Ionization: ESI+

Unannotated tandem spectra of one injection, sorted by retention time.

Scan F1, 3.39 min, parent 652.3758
#mz	abundance
89.0591	100
133.0852	95
652.3747	82
177.1126	46
649.9023	41
87.0457	21
649.3325	21
613.3413	20
641.8890	19
175.0957	18
650.4017	18
221.1394	17
641.3962	17
133.1056	15
569.3113	14
181.0514	14
335.1854	12
402.2264	12
351.1756	12
649.8464	12
260.1461	11
139.0477	11
145.0838	11
411.1626	11
449.2367	11
184.0784	11
407.2066	11
165.1296	11

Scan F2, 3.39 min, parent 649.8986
#mz	abundance
89.0580	100
133.0854	71
177.1121	42
481.2650	29
175.0983	22
525.2901	20
613.3430	18
569.3161	17
90.0618	16
367.2042	16
335.1782	16
647.3190	15
648.3436	15
181.0502	15
337.1972	14
302.1940	13
173.1131	13
101.0607	13
127.0748	12
245.1319	12
649.9061	12
261.0415	12
309.1909	12
401.2313	12
267.1660	11
354.2217	11
612.2477	11
626.3482	11

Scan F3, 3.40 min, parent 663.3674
#mz	abundance
663.3674	100
89.0585	61
133.0864	56
661.3861	19
221.1426	18
660.3542	16
177.1118	14
652.8746	14
201.1115	14
660.8777	13
645.3653	11
351.2155	10
214.1305	9
145.0835	9
652.3871	9
139.0744	8
337.1975	8
175.0981	8
359.1936	8
349.2025	8
181.0483	7
660.8204	7
102.0680	7
353.2077	6
646.3825	6
371.2289	6
303.1867	6
101.0605	6

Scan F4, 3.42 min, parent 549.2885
#mz	abundance
549.2872	100
547.2704	8
181.0507	6
155.1098	3
533.2815	3
121.0641	2
182.0550	2
339.1244	2
534.3089	2
263.1498	2
349.1894	2
375.2662	2
273.1445	2
153.0530	2
351.1699	2
384.1739	2
99.0479	2
191.1366	2
503.2884	2
435.2309	2
163.1089	2
194.1063	2
323.1825	2
358.2160	2
365.1980	2
243.1672	1
259.1500	1
425.1368	1

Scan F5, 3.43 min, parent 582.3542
#mz	abundance
133.0854	100
89.0580	50
579.3051	48
177.1149	40
580.2925	40
579.3605	39
168.1071	39
580.3578	32
221.1373	31
155.1019	31
265.1604	28
124.0768	28
251.0880	26
199.1257	25
143.1075	23
177.1468	23
184.0714	22
178.1322	21
238.0795	21
283.1408	21
132.0789	19
179.0766	19
209.0832	19
388.1387	18
579.2254	18
223.2116	17
253.1426	17
501.1637	17

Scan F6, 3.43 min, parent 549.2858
#mz	abundance
549.2888	100
546.3085	9
547.2900	9
181.0547	7
339.1304	6
531.2805	5
182.0522	5
151.0765	4
251.1200	4
533.3096	4
167.0711	4
296.1426	4
321.1818	4
340.1286	4
153.0544	4
514.2773	4
319.1504	4
231.0614	4
325.1169	4
352.1450	4
447.2486	4
535.2997	4
373.2009	4
335.0596	4
529.2470	3
135.0327	3
546.2526	3
175.1121	3

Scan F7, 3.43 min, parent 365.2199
#mz	abundance
215.1283	100
249.1080	48
363.1805	30
349.2030	23
347.2131	20
307.1510	15
123.0403	13
153.0874	12
295.1063	11
317.1203	11
149.0941	10
109.0654	10
123.0753	9
137.0586	9
363.2247	9
348.2131	8
265.1069	8
265.1430	8
161.0991	8
216.1298	7
220.0806	7
271.1414	7
319.1695	7
109.1071	7
291.1230	7
205.1324	7
183.1066	7
291.1713	7

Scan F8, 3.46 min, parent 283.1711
#mz	abundance
107.0479	100
189.1307	25
133.0611	12
211.0742	9
125.0954	7
198.0757	6
265.1745	6
159.1094	6
197.0619	6
123.0757	6
205.0758	6
267.1591	6
191.0788	5
268.0954	5
219.1350	5
108.0469	5
225.0842	5
172.1142	5
182.1226	5
192.0278	5
101.0603	5
266.1354	5
134.0777	4
208.0938	4
250.1114	4
97.0310	4
157.0934	4
207.0494	4

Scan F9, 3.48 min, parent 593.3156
#mz	abundance
593.3143	100
591.3009	8
365.1936	7
590.2821	5
590.3221	4
133.0849	4
591.3696	4
367.2057	4
283.1700	3
147.0828	3
365.1468	3
350.1928	3
211.0819	3
171.0809	3
233.1472	3
336.1046	3
591.2130	2
131.0514	2
173.0965	2
391.2141	2
415.1831	2
133.0490	2
167.0656	2
277.0997	2
184.0898	2
245.1389	2
307.1645	2
564.8250	2

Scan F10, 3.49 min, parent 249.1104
#mz	abundance
249.1114	100
160.0555	2
247.0985	2
229.1151	2
212.9815	2
195.1195	2
163.0417	2
181.0557	2
247.0702	2
143.0527	2
113.0619	2
229.0816	2
237.1160	2
227.1097	2
118.9433	2
174.0839	2
191.1125	2
243.0380	1
199.0641	1
143.9704	1
147.1162	1
206.0078	1
93.0667	1
207.1012	1

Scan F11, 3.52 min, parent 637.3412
#mz	abundance
637.3397	100
635.3262	10
635.3738	9
335.1838	4
184.0754	4
463.2396	3
575.3408	3
469.2441	3
323.1788	3
591.3261	3
134.0882	3
177.1175	2
598.3287	2
599.3455	2
634.3563	2
149.0941	2
237.0484	2
351.2285	2
393.1705	2
206.1248	2
634.3062	2
111.0826	2
195.1470	2
369.1151	2
619.3192	2
409.2237	2
467.2220	2
193.0874	2

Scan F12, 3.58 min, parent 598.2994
#mz	abundance
184.0741	100
598.2994	53
595.3460	28
133.0861	12
124.9984	10
596.3282	9
89.0568	8
595.2724	7
215.1302	6
581.3559	5
185.0761	4
177.1098	4
203.0553	4
147.0793	4
167.0700	3
181.0523	3
355.1174	3
325.1540	3
481.2742	3
245.1281	3
335.2202	3
596.2173	3
335.1505	3
246.0165	3
343.1438	3
425.1635	3
582.2870	3
177.1678	3

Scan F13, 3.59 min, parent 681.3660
#mz	abundance
681.3655	100
679.3458	4
679.2165	4
678.3588	3
678.4069	3
267.1526	2
287.0768	2
347.1816	2
379.1978	2
405.1810	2
635.3538	2
337.2003	2
493.2604	2
216.1341	2
221.0821	2
351.2116	2
181.0492	2
367.1713	2
167.0684	2
256.0650	2
663.3392	2
512.2068	2
599.7703	2
205.0696	2
335.1815	2
391.2085	2
487.2037	2
133.0880	2

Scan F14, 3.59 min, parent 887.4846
#mz	abundance
887.4850	100
885.4715	5
842.4825	4
884.4902	3
841.4827	3
883.5042	3
483.2356	2
825.4899	2
883.5576	2
534.2043	2
202.1200	2
465.2302	2
294.1207	2
419.2447	2
435.2658	2
885.3290	2
89.0559	2
428.1589	2
428.1967	2
539.2930	2
481.2477	2
521.2722	1
92.0641	1
435.2390	1
475.1719	1
778.0725	1
883.6375	1
477.2498	1

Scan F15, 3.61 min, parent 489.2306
#mz	abundance
489.2303	100
487.2500	35
133.0892	9
487.1982	6
89.0580	6
319.1369	5
431.2164	5
437.2233	4
167.0834	4
349.1982	4
177.0967	4
210.1146	4
277.1085	4
283.1177	4
287.1564	4
474.2357	4
432.2305	3
469.2191	3
205.1240	3
144.0778	3
475.0870	3
165.0521	3
454.2427	3
473.2351	3
486.1617	3
245.0842	3
151.0727	3
179.1036	3

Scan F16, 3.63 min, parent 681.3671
#mz	abundance
681.3650	100
351.2149	11
678.4155	3
679.3526	3
352.2180	3
167.0699	2
215.1239	2
495.2817	2
552.3252	2
675.3962	2
661.3525	1
349.2039	1
665.3622	1
335.1910	1
383.1499	1
367.1829	1
191.1020	1
493.2736	1
220.0829	1
622.0363	1
678.3621	1
184.0755	1
349.1729	1
383.2240	1
508.8841	1
535.3259	1
575.1091	1
653.9114	1

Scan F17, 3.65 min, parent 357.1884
#mz	abundance
357.1880	100
347.1556	14
169.0532	13
157.0813	13
355.2016	12
151.0748	12
157.0495	11
188.0721	11
319.1789	10
127.1152	10
298.0944	10
83.0856	9
207.0975	9
221.1408	9
323.0797	9
231.0307	9
355.2506	9
355.2784	9
265.0838	9
267.1749	9
121.0854	8
271.0816	8
84.9660	8
163.0523	8
195.1349	8
151.1098	7
337.1887	7
339.2144	7

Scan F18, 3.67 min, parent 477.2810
#mz	abundance
89.0585	100
475.2503	90
201.1136	88
251.1608	63
133.0853	58
114.0653	47
477.2831	46
245.1372	37
157.0885	28
87.0410	27
177.1120	25
183.1050	25
287.1607	25
289.1664	23
457.2473	23
149.0969	22
155.1031	22
187.1329	22
153.0899	21
189.1122	21
261.1494	21
125.0956	18
233.0726	18
290.1497	18
319.1348	18
459.2648	18
217.1421	17
377.2293	17

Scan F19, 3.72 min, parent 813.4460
#mz	abundance
813.4462	100
809.4913	3
215.1286	2
133.0855	2
427.2027	1
625.3455	1
216.1329	1
810.4802	1
413.2161	1
792.4694	1
443.1426	1
811.3474	1
793.4772	1
409.2218	1
207.1377	1
259.1544	1
479.2593	1
348.2101	1
353.1809	1
260.1606	1
468.1797	1
811.4251	1
193.0925	1
809.4294	1
443.1811	1
186.9687	1

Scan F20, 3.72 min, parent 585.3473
#mz	abundance
215.1286	100
184.0723	46
583.3096	39
216.1309	25
567.3331	18
89.0583	17
582.3804	16
303.1840	15
582.3145	14
583.3772	14
391.2325	13
197.1196	12
347.1996	10
581.8337	10
217.1375	9
125.0965	9
132.0738	8
429.1945	8
133.0851	8
371.1740	8
479.2823	8
199.1292	8
393.6976	7
159.0842	7
435.2468	6
185.0738	6
289.1169	6
187.1344	6

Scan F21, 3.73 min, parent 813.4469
#mz	abundance
813.4464	100
809.4933	2
215.1283	2
810.5032	1
792.4679	1
809.4400	1
216.1356	1
425.2180	1
811.4599	1
427.1984	1
626.3494	1
810.4473	1
451.2374	1
627.3338	1
808.4728	1

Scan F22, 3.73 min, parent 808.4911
#mz	abundance
215.1281	100
808.4882	98
791.4652	29
133.0865	18
259.1548	16
89.0583	15
792.4842	13
260.1575	12
303.1789	12
625.3414	11
197.1192	10
187.1078	8
805.3893	8
262.1108	8
216.1274	7
177.1224	7
371.1693	7
205.1184	7
304.1861	7
445.1486	7
409.2401	6
793.4776	6
209.1137	6
293.2075	6
435.2145	6
407.2036	6
443.1713	6
87.0455	5

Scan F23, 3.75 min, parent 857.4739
#mz	abundance
857.4727	100
853.5187	4
215.1285	3
854.5258	2
855.4570	2
216.1306	1
854.4691	1
669.3634	1
836.4953	1
133.0842	1
855.5095	1
89.0586	1
373.2152	1
429.1683	1
109.0634	1

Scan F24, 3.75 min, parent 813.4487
#mz	abundance
813.4479	100
215.1243	3
809.4937	3
810.4918	2
429.1826	2
217.1502	1
811.4133	1
419.2307	1
581.3083	1
425.2431	1
425.2209	1
728.4291	1
253.1427	1
216.1240	1
628.3450	1
392.2258	1
421.2547	1
467.2191	1
478.2863	1
725.3974	1
421.2152	1
476.6831	1
357.1753	1
199.1371	1
521.2772	1
625.3416	1
796.3720	1
391.2115	1

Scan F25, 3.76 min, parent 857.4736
#mz	abundance
857.4735	100
853.5225	3
854.5236	2
669.3644	1
855.5106	1
215.1269	1
836.5054	1
837.4912	1
465.2448	1
413.2078	1
177.1116	1

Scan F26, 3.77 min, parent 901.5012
#mz	abundance
901.4985	100
897.5511	4
898.5377	3
215.1270	2
133.0834	2
713.3932	1
304.1817	1
899.5286	1
899.4820	1
177.1143	1
899.4495	1
413.2170	1
880.5251	1
259.1471	1
493.2401	1
89.0566	1
295.1781	1
754.3680	1
303.1774	1
519.2959	1
449.2563	1

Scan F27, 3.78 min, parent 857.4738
#mz	abundance
857.4732	100
215.1249	4
853.5200	3
854.5176	3
855.4537	2
216.1311	2
449.2509	2
303.1823	2
854.4611	2
419.2328	1
854.5773	1
493.2749	1
271.1605	1
669.3644	1
133.0869	1
463.2316	1
855.5357	1
836.4942	1
509.1713	1
181.0513	1
221.0514	1
154.1256	1
368.1483	1
383.1435	1
471.2145	1
609.6525	1
177.1039	1
397.2031	1

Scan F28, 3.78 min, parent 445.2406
#mz	abundance
445.2404	100
443.2283	6
215.1282	6
189.1077	5
147.0803	4
181.1200	3
183.1026	3
374.2383	3
191.1332	3
165.0920	3
99.0826	3
409.2184	2
443.1632	2
151.0422	2
201.1083	2
248.1741	2
323.1224	2
417.2083	2
175.1040	2
192.0800	2
207.1382	2
244.1891	2
341.1808	2
173.1264	2
209.1532	2
393.1432	2
277.1284	2
427.2412	2

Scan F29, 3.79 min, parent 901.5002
#mz	abundance
901.4999	100
897.5457	6
898.5434	2
215.1261	2
899.5008	1
133.0877	1
259.1528	1
713.3947	1
89.0576	1
899.4429	1
134.0925	1
880.5144	1

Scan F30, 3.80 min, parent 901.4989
#mz	abundance
901.4991	100
897.5460	4
215.1278	3
898.5509	2
899.4545	1
216.1305	1
259.1554	1
880.5396	1
465.2391	1
899.5652	1
451.2966	1
485.1974	1
898.4810	1
899.5314	1
509.2792	1
897.4210	1
898.3427	1

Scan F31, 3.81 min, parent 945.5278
#mz	abundance
945.5250	100
941.5808	3
215.1292	3
942.5764	3
757.4182	1
941.4992	1
216.1303	1
259.1548	1
89.0552	1
925.5406	1
189.1101	1
217.1303	1
177.1137	1
449.2479	1
629.3571	1

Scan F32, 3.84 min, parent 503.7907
#mz	abundance
215.1300	100
486.2730	80
486.7804	43
171.1022	28
216.1302	16
487.2794	16
125.0932	16
501.2493	15
133.0861	14
410.2303	14
189.1114	13
233.0743	13
464.2580	13
483.8051	12
97.1001	11
259.1507	11
227.1309	10
420.2414	10
484.2914	10
179.0994	10
169.1234	9
271.1335	9
464.7625	9
303.1804	9
433.2054	9
442.7474	9
495.7665	8
301.1573	8

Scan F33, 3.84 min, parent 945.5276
#mz	abundance
945.5256	100
215.1324	4
941.5656	3
943.4481	2
467.2719	2
942.5707	2
928.5142	2
523.3084	1
924.5422	1
177.1111	1
133.0864	1
551.2830	1
495.2337	1
241.0710	1
515.2274	1
653.0394	1
219.0706	1
247.0950	1
407.1162	1
505.2303	1
563.1937	1
575.2542	1
385.1370	1
463.2137	1
517.1833	1
553.1091	1
760.2613	1
281.1056	1

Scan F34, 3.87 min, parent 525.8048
#mz	abundance
215.1285	100
508.7869	84
508.2871	69
517.2924	32
89.0591	31
229.1472	25
509.2912	24
523.2509	23
189.1120	22
125.0956	19
440.2245	17
171.0993	17
233.0678	17
505.8083	17
524.2834	17
216.1318	16
133.0842	14
523.3281	14
497.2892	13
442.2495	13
303.1822	12
85.0642	11
465.2718	10
163.1125	10
177.1114	10
420.2305	10
498.2874	9
506.3101	9

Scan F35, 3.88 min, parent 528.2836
#mz	abundance
528.2831	100
215.1283	37
525.2734	24
508.2894	19
133.0854	17
525.7725	16
508.7825	12
189.1131	9
229.1424	7
526.2861	7
89.0573	7
216.1305	6
493.2958	6
303.1792	6
171.1022	5
125.0963	5
509.2870	5
442.2437	4
317.1773	3
177.1080	3
420.2354	3
97.0997	3
277.0964	3
323.1702	3
125.0576	3
153.0895	3
464.2654	3
233.0702	3

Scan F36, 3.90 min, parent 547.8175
#mz	abundance
530.3014	100
215.1267	82
530.7990	68
133.0860	31
539.3026	20
531.2919	18
89.0569	17
462.2364	16
177.1132	14
519.2767	12
527.8299	11
303.1796	11
277.0975	10
454.2543	10
189.1139	9
259.1503	9
420.2367	9
528.3329	9
545.3365	9
216.1312	9
437.2404	8
99.0448	8
454.7626	8
121.0745	8
442.2461	8
546.2881	7
379.2110	7
462.7421	7

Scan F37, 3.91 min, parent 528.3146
#mz	abundance
215.1276	100
133.0848	29
177.1108	24
89.0584	15
121.0748	15
525.2726	13
303.1791	11
259.1546	10
519.8135	8
347.2053	7
216.1316	7
189.1175	7
359.2051	6
171.1034	6
101.0588	6
519.3048	6
525.7717	6
508.7916	6
526.3015	6
197.1145	6
183.1040	6
283.1787	6
330.1643	5
175.0942	5
435.2499	5
391.2363	4
479.2897	4
443.7731	4

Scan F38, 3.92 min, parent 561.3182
#mz	abundance
215.1288	100
552.3111	48
133.0853	36
89.0587	33
552.8116	33
558.2853	23
442.2479	17
541.3201	13
561.3179	11
558.7821	11
177.1098	11
553.3143	10
549.8398	10
420.2322	9
559.3164	9
541.8162	9
464.2573	9
125.0921	8
508.2834	8
216.1341	8
259.1547	8
559.2723	8
550.3401	8
97.0996	7
542.3188	7
476.2686	7
171.1023	7
347.1982	7

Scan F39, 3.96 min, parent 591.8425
#mz	abundance
215.1283	100
574.3251	36
89.0580	24
177.1112	20
574.8306	18
133.0839	18
259.1530	18
583.3307	15
303.1850	14
216.1349	12
585.3422	12
171.1011	9
575.3347	9
121.0768	8
590.2972	8
321.1295	7
571.8455	7
309.1985	7
589.2943	7
125.0975	7
391.2335	7
199.1315	6
552.3054	6
573.3555	6
233.0643	6
482.2603	6
588.3253	6
523.3115	6

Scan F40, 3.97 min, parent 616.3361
#mz	abundance
616.3354	100
215.1289	26
613.3237	16
613.8320	12
614.3483	11
596.3381	10
596.8422	8
246.9225	6
605.8406	6
267.9379	4
614.8237	4
89.0593	4
245.9385	4
259.1522	4
605.3510	4
290.9250	4
329.9616	3
413.9796	3
540.0028	3
309.9532	3
227.9255	3
331.9551	3
558.0218	3
247.9356	3
229.1467	3
528.2754	3
351.9660	3
581.3135	3

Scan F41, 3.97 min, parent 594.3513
#mz	abundance
215.1270	100
591.3116	42
133.0863	33
89.0570	26
592.3204	18
121.0739	15
177.1126	13
303.1802	12
591.8442	12
585.3612	10
199.1338	9
585.8520	9
189.1178	9
347.2041	8
131.0698	8
171.1022	8
216.1310	8
574.3234	8
435.2647	8
592.8002	7
175.0967	7
221.1403	6
479.2775	6
535.3123	6
90.0630	6
391.2380	6
436.2672	6
309.1946	6

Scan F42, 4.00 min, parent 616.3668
#mz	abundance
215.1276	100
613.3276	26
177.1117	25
133.0853	22
540.0080	20
121.0748	19
89.0575	18
287.9467	17
613.8503	15
614.3168	15
393.9708	13
475.9944	11
247.9324	10
245.9363	9
477.9900	9
171.1041	9
269.9313	9
252.9352	9
607.8634	9
216.1316	8
212.9199	8
391.2306	8
246.9230	8
267.9422	8
311.9469	8
221.1409	8
101.0590	8
87.0445	7

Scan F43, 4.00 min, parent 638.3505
#mz	abundance
638.3464	100
215.1281	38
635.3456	25
636.3629	20
635.8669	14
89.0588	13
618.8529	12
133.0868	11
177.1131	9
627.8570	7
125.0940	7
629.3720	6
618.3546	5
216.1314	5
309.1984	5
123.0815	4
295.1799	4
303.1627	4
493.2977	4
627.3555	4
259.1560	3
121.0743	3
475.2480	3
354.2362	3
389.2098	3
225.1074	3
415.2513	3
627.2170	3

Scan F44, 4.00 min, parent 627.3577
#mz	abundance
215.1287	100
624.0322	69
618.8502	32
89.0574	31
618.3517	27
624.3199	26
627.3578	20
133.0870	17
625.3496	16
259.1587	15
624.8430	14
625.0501	14
622.0347	13
625.3029	13
216.1321	13
607.3713	11
530.2978	10
237.1481	10
248.0934	10
493.2657	10
372.9956	10
171.1049	9
625.8390	9
179.1453	9
616.8774	9
623.8239	9
121.0735	9
289.1096	9

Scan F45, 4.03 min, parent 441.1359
#mz	abundance
423.1236	100
285.0217	83
156.0120	74
139.1105	70
268.1187	46
425.1149	39
130.0180	37
439.2155	33
287.0184	26
441.1391	23
108.0436	22
133.0628	19
227.0587	19
259.1228	18
424.1281	17
179.1076	17
225.0916	17
270.1178	17
423.2789	17
438.2303	17
207.0329	16
245.1414	16
439.5284	16
157.0182	14
121.0701	13
153.0856	13
209.1521	13
244.1264	13

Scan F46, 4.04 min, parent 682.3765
#mz	abundance
682.3781	100
679.8909	34
215.1283	30
679.3776	30
680.3934	24
89.0582	15
662.3815	14
671.3871	14
133.0876	10
351.2149	8
354.2331	8
673.4025	8
662.8752	8
353.2281	6
259.1546	6
317.1726	5
177.1112	5
121.0729	5
369.1956	4
303.1800	4
109.0659	4
216.1292	3
231.1266	3
613.3435	3
355.2101	3
349.2007	3
618.3500	3
233.1363	3

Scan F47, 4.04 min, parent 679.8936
#mz	abundance
215.1301	100
677.4125	64
677.3572	62
679.8972	48
133.0866	43
216.1293	34
89.0587	32
353.2300	27
671.3930	23
121.0752	23
259.1497	22
303.1774	20
678.3610	20
671.8988	19
672.2957	19
677.8638	17
351.2130	17
391.2224	17
662.3798	17
663.3744	16
435.1911	16
435.2605	15
165.0905	15
177.1140	15
662.8980	15
151.1158	14
672.4001	14
367.2059	14

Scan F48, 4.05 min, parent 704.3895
#mz	abundance
704.3857	100
702.4122	40
215.1283	32
701.9109	27
701.3793	25
684.9034	15
693.3945	15
684.3961	11
133.0835	11
125.0945	8
89.0587	7
177.1070	6
225.1201	5
700.8173	5
327.1987	5
277.1351	5
405.2209	5
700.9328	5
701.8085	5
121.0725	5
684.3458	5
695.4114	5
106.0700	5
533.3069	4
702.1776	4
375.1741	4
514.2181	4
618.3987	4

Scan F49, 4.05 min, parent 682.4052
#mz	abundance
679.3869	100
215.1295	95
680.3871	91
133.0862	76
679.8806	64
177.1146	62
89.0585	42
199.1315	42
175.0967	36
259.1519	32
679.4973	30
423.1809	28
353.2303	27
389.1901	27
309.1892	26
598.8625	25
303.1804	24
347.2117	22
178.1171	22
437.2295	22
543.1850	22
221.0674	21
680.8914	21
152.0808	20
189.1114	20
251.1349	20
287.1526	20
337.0966	19

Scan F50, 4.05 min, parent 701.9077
#mz	abundance
215.1252	100
701.9120	75
133.0866	70
89.0575	64
700.3484	42
698.3896	39
685.4014	30
693.4165	30
351.2185	29
187.1175	28
227.0380	28
177.1109	26
699.3124	26
395.1972	24
342.1652	23
171.1024	22
191.1029	22
538.3472	22
694.3993	21
303.1877	20
358.6938	20
303.1367	19
211.1295	19
233.0756	19
469.7376	19
669.9211	19
243.1495	18
684.3418	18

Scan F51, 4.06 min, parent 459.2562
#mz	abundance
459.2549	100
443.2664	11
227.1264	8
301.1640	6
217.1408	6
457.2569	5
355.1779	5
243.1604	5
93.0666	4
440.2481	4
271.1375	4
297.1334	4
159.0799	4
405.2450	3
149.0883	3
211.1316	3
164.1164	3
231.1265	3
239.1133	3
383.1371	3
311.1132	3
397.2338	3
377.7419	3
425.2723	3
125.0972	3
275.1517	3
129.0829	3
221.1544	3
